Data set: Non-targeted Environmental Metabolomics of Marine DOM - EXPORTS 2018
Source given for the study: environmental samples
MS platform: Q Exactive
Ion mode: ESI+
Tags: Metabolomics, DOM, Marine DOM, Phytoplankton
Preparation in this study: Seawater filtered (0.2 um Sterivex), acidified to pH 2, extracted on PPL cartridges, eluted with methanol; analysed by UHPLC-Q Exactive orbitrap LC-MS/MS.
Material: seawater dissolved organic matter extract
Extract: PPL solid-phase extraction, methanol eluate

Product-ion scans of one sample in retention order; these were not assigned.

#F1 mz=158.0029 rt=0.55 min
78.9972	93
97.0077	405
102.0220	22
106.9920	467
125.0026	999
130.0170	38

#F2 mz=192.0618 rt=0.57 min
82.0139	34
86.9927	35
100.0244	142
105.0033	60
110.0087	97
118.0349	45
128.0192	999
146.0298	185
151.0353	40

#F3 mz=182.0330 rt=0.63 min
99.9799	98
117.9904	999
136.0010	900
141.0064	115
159.0171	113

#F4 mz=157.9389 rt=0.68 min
78.9972	40
84.9598	999
97.0077	243
98.0602	24
98.0964	34
100.0757	31
102.9702	224
106.9919	279
114.0915	41
120.9809	115
125.0025	571
126.0914	31
140.1069	24
143.9971	38

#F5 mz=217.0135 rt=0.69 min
80.9481	319
82.9451	522
100.0244	196
114.0400	60
118.0349	58
134.8866	75
152.8972	60
156.9543	227
161.9401	87
163.9863	999
179.9505	153
181.9968	696
193.9968	938
212.0074	833

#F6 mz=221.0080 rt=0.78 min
82.0139	103
100.0243	415
118.0349	138
161.9699	23
174.9378	26
179.9811	999
192.9480	24
197.9917	992
202.9970	82
221.0081	49

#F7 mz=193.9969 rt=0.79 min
82.0139	154
85.0283	36
91.0238	37
100.0244	999
118.0349	349
127.0385	36
130.0167	124
135.0441	66
163.9862	187
170.9805	47
179.9811	735
181.9969	134
188.9910	135
193.9971	118

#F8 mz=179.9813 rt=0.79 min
82.0140	181
85.0285	50
96.9952	51
100.0244	999
118.0349	424
120.8783	35
127.0392	48
145.0497	24
150.0068	28
156.9648	41
157.0178	42
162.0912	37
174.9753	45
179.9810	557

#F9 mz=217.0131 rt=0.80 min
82.0141	56
100.0243	241
114.0401	61
118.0349	65
158.9817	50
161.9406	48
163.9862	999
170.9802	95
179.9506	80
181.9967	767
188.9909	131
193.8902	55
193.9967	965
212.0072	968

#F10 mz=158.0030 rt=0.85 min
78.9972	102
84.9598	69
97.0076	408
98.0601	20
106.9920	489
125.0025	999
148.0185	23

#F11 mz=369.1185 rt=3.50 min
173.0965	475
217.0861	419
259.0958	482
287.0921	388
287.1284	467
305.1038	684
323.1151	533
333.0980	484
333.1356	557
337.1393	404
351.1117	710
351.1514	706
352.1416	531
369.1157	999

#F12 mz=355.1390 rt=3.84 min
189.0911	435
203.1065	531
217.0856	496
231.1012	698
245.1171	650
259.0974	492
273.1126	833
291.1235	788
292.1193	537
309.1366	465
319.1181	910
320.1152	423
337.1329	999
338.1241	586

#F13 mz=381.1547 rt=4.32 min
215.1067	322
229.1218	332
243.1016	340
257.1172	395
271.1331	411
299.1282	550
317.1036	357
317.1395	591
335.1486	324
345.1345	574
349.1390	487
363.1487	785
364.1419	357
381.1577	999

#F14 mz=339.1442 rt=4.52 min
159.1171	335
173.0963	383
201.0916	348
215.1071	498
229.1226	510
233.1163	354
247.1327	346
257.1174	537
275.1284	806
293.1401	450
303.1236	700
321.1365	838
322.1306	375
339.1472	999

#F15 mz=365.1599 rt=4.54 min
213.0916	218
227.1064	208
255.1011	214
255.1379	274
273.1130	267
283.1333	226
301.1080	294
301.1444	427
319.1187	240
319.1573	240
329.1402	366
347.1139	324
347.1531	493
365.1646	999

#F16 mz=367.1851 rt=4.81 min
201.0910	55
215.1070	68
229.1221	63
243.1017	60
257.1181	72
285.1489	55
303.1238	109
303.1596	63
321.1340	70
331.1179	61
331.1549	54
349.1289	102
349.1679	60
367.1843	999

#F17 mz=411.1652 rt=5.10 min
259.1317	392
269.1174	513
283.1331	466
287.1280	533
301.1439	467
315.1233	529
329.1384	671
333.1339	442
347.1492	767
375.1446	644
376.1451	488
393.1568	652
394.1499	426
411.1698	999

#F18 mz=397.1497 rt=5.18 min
227.1069	318
241.1230	326
245.1163	324
273.1126	365
287.1281	354
291.1228	288
315.1228	401
315.1593	424
319.1186	307
333.1339	520
351.1445	370
361.1669	408
379.1346	600
397.1456	999

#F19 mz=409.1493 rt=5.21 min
239.1076	123
271.1321	128
299.1269	155
327.1583	160
331.1167	126
331.1504	132
345.1321	224
345.1698	163
363.1439	149
373.1236	177
373.1703	176
391.1308	225
391.1848	158
409.1462	999

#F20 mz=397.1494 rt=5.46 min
114.0914	359
245.1174	280
273.1125	293
301.1434	308
315.1227	310
315.1592	367
333.1339	353
333.1700	335
361.1671	380
362.1686	344
379.1337	339
379.1805	381
380.1815	288
397.1451	999

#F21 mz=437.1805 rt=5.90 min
109.0648	483
157.1009	438
171.1175	422
253.1231	479
313.1435	709
327.1580	443
341.1390	473
355.1527	566
359.1491	531
373.1628	609
391.1780	469
401.1532	590
401.1974	485
419.1710	999

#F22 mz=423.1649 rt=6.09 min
253.1232	116
313.1427	121
327.1590	129
331.1540	111
341.1752	146
359.1474	179
359.1899	154
377.1590	136
387.1347	113
387.1861	157
391.1359	112
405.1463	199
405.2025	171
423.1623	999

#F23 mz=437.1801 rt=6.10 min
107.0857	82
109.0650	83
229.1234	87
253.1228	82
281.1540	99
313.1429	80
331.1544	86
341.1380	112
355.1527	114
359.1489	121
373.1644	122
401.1570	121
419.1671	186
437.1864	999

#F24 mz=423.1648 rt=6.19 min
123.0805	101
173.0960	98
271.1316	96
285.1472	95
299.1625	119
341.1734	134
345.1313	132
345.1690	99
359.1465	130
359.1900	105
387.1818	122
405.1467	186
405.1915	95
423.1610	999

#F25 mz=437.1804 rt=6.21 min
107.0858	113
123.0804	119
199.1117	108
295.1331	109
313.1429	143
327.1598	128
355.1566	107
355.1892	106
359.1490	127
373.1638	204
401.1565	135
419.1674	250
420.1648	114
437.1869	999

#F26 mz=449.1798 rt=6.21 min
107.0856	57
109.0649	70
119.0858	57
171.1165	63
265.1224	56
269.1184	56
339.1591	67
367.1912	77
371.1506	59
385.1612	85
403.1753	58
431.1620	112
431.2108	82
449.1847	999

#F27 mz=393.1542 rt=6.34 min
227.1068	104
255.1380	114
269.1541	96
301.1433	91
311.1641	89
315.1596	101
329.1382	105
329.1752	153
347.1487	129
357.1696	127
361.1267	97
375.1428	175
375.1815	158
393.1523	999

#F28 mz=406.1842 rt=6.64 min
133.1010	459
241.1225	477
255.1397	468
283.1328	509
297.1483	487
329.1379	484
329.1758	434
343.1543	743
343.1909	566
361.1645	589
371.1863	457
375.1423	531
389.1546	999
389.2053	646

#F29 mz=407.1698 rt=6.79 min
241.1220	83
255.1389	76
283.1335	87
315.1591	93
329.1384	97
343.1537	119
343.1916	134
347.1488	78
361.1644	88
371.1884	113
375.1427	122
389.1542	194
389.2049	107
407.1677	999

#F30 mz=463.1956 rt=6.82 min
81.0700	485
95.0856	472
107.0858	655
123.0805	704
135.0806	553
145.1012	496
147.1165	474
161.0961	551
189.0911	488
191.1071	481
339.1607	522
399.1800	624
431.1713	719
445.1788	999

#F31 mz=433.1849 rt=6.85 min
95.0491	42
107.0857	48
109.0650	48
171.1167	46
295.1696	48
337.1438	44
355.1551	57
369.1700	48
387.1807	64
397.1580	68
401.1612	64
415.1718	109
415.2158	56
433.1900	999

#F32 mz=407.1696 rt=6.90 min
283.1363	99
283.1658	97
297.1489	101
325.1804	101
329.1457	93
329.1761	95
343.1572	106
343.1882	113
361.1651	99
371.1898	107
375.1445	125
389.1554	180
389.2018	130
407.1678	999

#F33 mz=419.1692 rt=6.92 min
109.0643	49
121.1005	47
123.0416	47
313.1780	48
337.1793	44
341.1741	51
355.1519	44
355.1891	65
373.1616	49
383.1873	54
387.1394	58
401.1499	109
401.2037	88
419.1653	999

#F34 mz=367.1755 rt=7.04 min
159.1169	413
173.1331	418
243.1382	470
260.2007	467
271.1332	427
289.1438	411
303.1588	512
307.1544	543
331.1541	457
332.1566	450
349.1643	574
350.1667	382
350.2054	462
367.1800	999

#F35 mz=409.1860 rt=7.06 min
107.0856	489
173.0963	497
253.1227	502
267.1381	589
271.1329	561
285.1489	711
299.1639	517
313.1443	793
327.1594	661
331.1536	776
345.1700	799
373.1635	609
391.1735	999
392.1759	527

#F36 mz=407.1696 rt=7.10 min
241.1230	78
255.1381	76
283.1320	81
311.1631	84
325.1787	82
329.1729	73
343.1576	85
343.1894	95
361.1632	80
371.1859	106
375.1407	104
389.1527	153
389.2033	126
407.1665	999

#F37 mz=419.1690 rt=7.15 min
123.0420	51
123.0807	47
253.1223	45
327.1604	42
337.1796	44
355.1534	55
355.1907	71
373.1641	46
375.1783	48
383.1869	87
387.1388	70
401.1485	90
401.2027	114
419.1679	999

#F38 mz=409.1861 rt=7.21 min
97.0651	293
109.0647	308
123.0807	328
173.0961	303
237.1097	338
285.1483	342
313.1436	364
327.1582	327
331.1541	362
345.1699	457
373.1636	403
391.1735	481
392.1744	375
409.1913	999

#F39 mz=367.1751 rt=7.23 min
123.0418	542
137.0574	337
193.0853	328
237.1102	701
243.1378	318
271.1334	342
289.1435	436
303.1598	374
321.1693	334
331.1537	366
332.1571	332
349.1640	621
350.1673	423
367.1796	999

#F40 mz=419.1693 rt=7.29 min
95.0857	60
97.0650	54
123.0419	69
137.0583	56
173.0968	52
341.1751	72
355.1904	85
373.2013	53
375.1794	56
383.1847	81
387.1404	85
401.1497	104
401.2029	118
419.1678	999

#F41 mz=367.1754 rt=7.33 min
107.0860	233
123.0419	480
137.0585	242
237.1104	354
243.1381	327
271.1341	288
289.1438	359
303.1593	312
321.1707	290
331.1541	270
332.1573	250
349.1647	422
350.1670	329
367.1793	999

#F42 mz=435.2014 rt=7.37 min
95.0857	374
107.0857	488
119.0856	375
133.1012	399
157.1011	408
171.1171	389
173.0963	378
311.1662	375
325.1802	376
353.1750	375
371.1845	380
399.1776	388
403.1787	532
417.1889	999

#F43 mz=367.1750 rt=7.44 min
119.0856	369
123.0417	505
123.0809	333
137.0579	476
237.1096	456
243.1387	376
257.1536	376
289.1441	400
303.1596	599
331.1542	350
332.1565	395
349.1641	539
350.1679	462
367.1795	999

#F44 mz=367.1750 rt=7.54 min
123.0418	896
137.0580	689
159.1169	570
237.1100	999
243.1386	665
271.1332	732
289.1430	768
303.1596	708
321.1701	575
332.1573	620
335.1474	578
349.1684	780
349.1982	597
350.1677	925

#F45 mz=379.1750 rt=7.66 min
159.1165	149
171.1166	138
283.1332	162
301.1435	204
315.1595	202
319.1542	152
333.1702	174
343.1521	181
343.1911	150
347.1484	159
361.1650	211
361.2006	181
362.1642	148
379.1730	999

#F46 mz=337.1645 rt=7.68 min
145.1014	202
185.1325	203
231.1385	264
245.1544	277
259.1334	310
273.1520	275
273.1835	316
277.1431	264
291.1595	247
301.1432	209
301.1802	285
319.1537	452
319.1900	260
337.1627	999

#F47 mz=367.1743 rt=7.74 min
123.0417	463
123.0803	310
137.0579	329
179.0685	233
187.1123	232
229.1226	267
237.1100	465
271.1331	257
289.1434	357
331.1524	234
331.1904	335
349.1643	288
350.1676	326
367.1730	999

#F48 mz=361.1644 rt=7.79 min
107.0857	56
157.1015	65
241.1224	75
255.1388	78
269.1535	91
283.1327	68
297.1487	101
297.1851	73
301.1430	71
315.1591	99
329.1374	63
343.1537	140
343.1911	134
361.1625	999

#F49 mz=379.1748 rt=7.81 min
123.0806	124
171.1171	150
241.1224	125
269.1536	161
273.1489	147
287.1657	125
301.1434	155
315.1595	134
319.1533	193
333.1704	156
343.1530	161
347.1489	162
361.1619	239
379.1727	999

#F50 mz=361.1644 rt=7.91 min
255.1388	57
269.1165	55
269.1541	55
283.1330	78
297.1481	72
297.1851	58
301.1434	61
315.1585	79
315.1960	61
325.1427	57
325.1808	70
343.1557	119
343.1879	106
361.1625	999

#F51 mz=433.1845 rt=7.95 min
83.0490	63
95.0854	65
107.0850	68
119.0852	90
123.0417	74
123.0799	73
137.0579	102
145.1004	63
369.2039	90
397.1978	71
401.1562	99
415.1701	99
415.2105	90
433.1803	999

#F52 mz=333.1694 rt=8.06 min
145.1010	132
157.1011	142
159.1172	145
171.1171	146
213.1273	165
227.1440	158
255.1394	170
269.1533	252
273.1480	175
287.1642	279
297.1480	160
315.1586	305
315.1958	278
333.1678	999

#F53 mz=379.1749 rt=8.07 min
133.1009	142
145.1012	149
171.1165	172
227.1432	153
255.1382	151
301.1432	155
301.1794	148
315.1586	159
315.1952	172
343.1905	152
347.1481	160
361.1632	239
361.2041	203
379.1722	999

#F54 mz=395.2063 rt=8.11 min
121.1009	165
165.0911	185
171.1169	204
217.1235	128
229.1229	139
271.1689	132
285.1484	130
299.1631	122
303.1590	187
331.1928	153
349.2019	183
377.1995	159
378.1996	148
395.2104	999

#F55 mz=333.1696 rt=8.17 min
131.0857	118
157.1012	158
171.1160	127
185.1323	143
213.1274	135
227.1421	160
241.1594	121
255.1379	194
269.1536	157
273.1481	154
287.1638	216
315.1588	285
315.1954	283
333.1676	999

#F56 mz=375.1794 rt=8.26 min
109.0646	66
133.1012	59
209.1326	68
283.1693	67
297.1484	65
297.1858	69
311.1649	77
315.1596	66
329.1739	84
339.1950	77
343.1530	92
357.1684	149
357.2065	71
375.1781	999

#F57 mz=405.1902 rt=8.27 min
97.0649	82
107.0856	74
121.1014	70
123.0805	69
149.0962	65
159.1168	65
171.1167	73
187.1115	69
313.1791	85
341.1749	97
369.2068	73
373.1634	66
387.1775	178
405.1882	999

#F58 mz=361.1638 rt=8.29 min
152.0706	116
157.1011	81
283.1370	100
283.1651	99
297.1485	87
301.1429	86
315.1593	106
315.1948	78
325.1795	105
329.1377	83
329.1751	98
343.1542	177
343.1844	139
361.1621	999

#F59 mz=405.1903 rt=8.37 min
97.0650	78
119.0856	76
121.1012	83
123.0804	92
149.0962	68
159.1169	83
295.1693	76
345.1689	68
369.1684	74
369.2067	66
373.1631	71
387.1785	93
387.2234	124
405.1885	999

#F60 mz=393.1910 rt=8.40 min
81.0701	191
95.0856	234
107.0855	220
109.0647	213
241.1223	183
297.1491	211
343.1532	197
347.1842	185
357.1679	195
357.2066	195
361.1616	239
375.1793	187
375.2178	222
393.1941	999

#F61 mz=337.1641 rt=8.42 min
121.1012	128
123.0805	150
171.1165	124
185.1329	109
217.1224	133
259.1338	144
273.1515	114
277.1438	140
291.1593	116
301.1797	139
305.1380	185
319.1540	136
319.1902	188
337.1669	999

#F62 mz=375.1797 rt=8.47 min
107.0856	58
119.0855	70
209.1330	56
269.1537	80
283.1690	86
297.1487	75
311.1641	59
315.1585	54
329.1291	65
331.1874	67
343.1534	61
357.1671	102
357.2068	68
375.1780	999

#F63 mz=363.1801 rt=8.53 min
90.9766	191
107.0855	139
119.0856	142
157.1001	152
171.1182	147
271.1695	139
285.1486	261
299.1644	175
317.1746	163
327.1597	163
331.1540	169
345.1695	357
345.2065	141
363.1782	999

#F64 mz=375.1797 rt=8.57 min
109.0649	79
119.0855	66
183.1171	78
269.1538	70
311.1638	95
315.1589	91
329.1745	88
331.1895	66
339.1580	76
339.1954	69
343.1546	105
357.1672	129
357.2079	135
375.1776	999

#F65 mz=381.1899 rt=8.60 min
97.0649	537
107.0854	421
109.0651	399
123.0418	585
157.1012	430
159.1166	405
177.0897	407
179.1049	427
193.0840	999
195.1002	670
209.0792	817
237.1104	421
303.1587	429
346.1725	431

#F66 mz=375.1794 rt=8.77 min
93.0700	66
95.0856	67
97.0648	76
109.0651	78
119.0856	73
173.0958	72
297.1485	79
311.2009	75
329.1758	67
339.1577	73
343.1537	78
357.1682	93
357.2024	102
375.1775	999

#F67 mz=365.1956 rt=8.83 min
119.0856	199
123.0808	290
135.0803	205
159.1167	192
193.0841	201
287.1642	238
301.1794	217
305.1744	187
315.1584	203
329.1742	213
333.1691	207
347.1885	248
348.1883	191
365.1997	999

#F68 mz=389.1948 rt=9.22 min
93.0697	71
97.0648	115
107.0856	67
109.0648	91
109.1011	67
123.0803	104
157.1011	72
187.1115	62
203.1059	62
311.1646	66
353.1741	95
357.1685	64
371.1839	140
389.1933	999
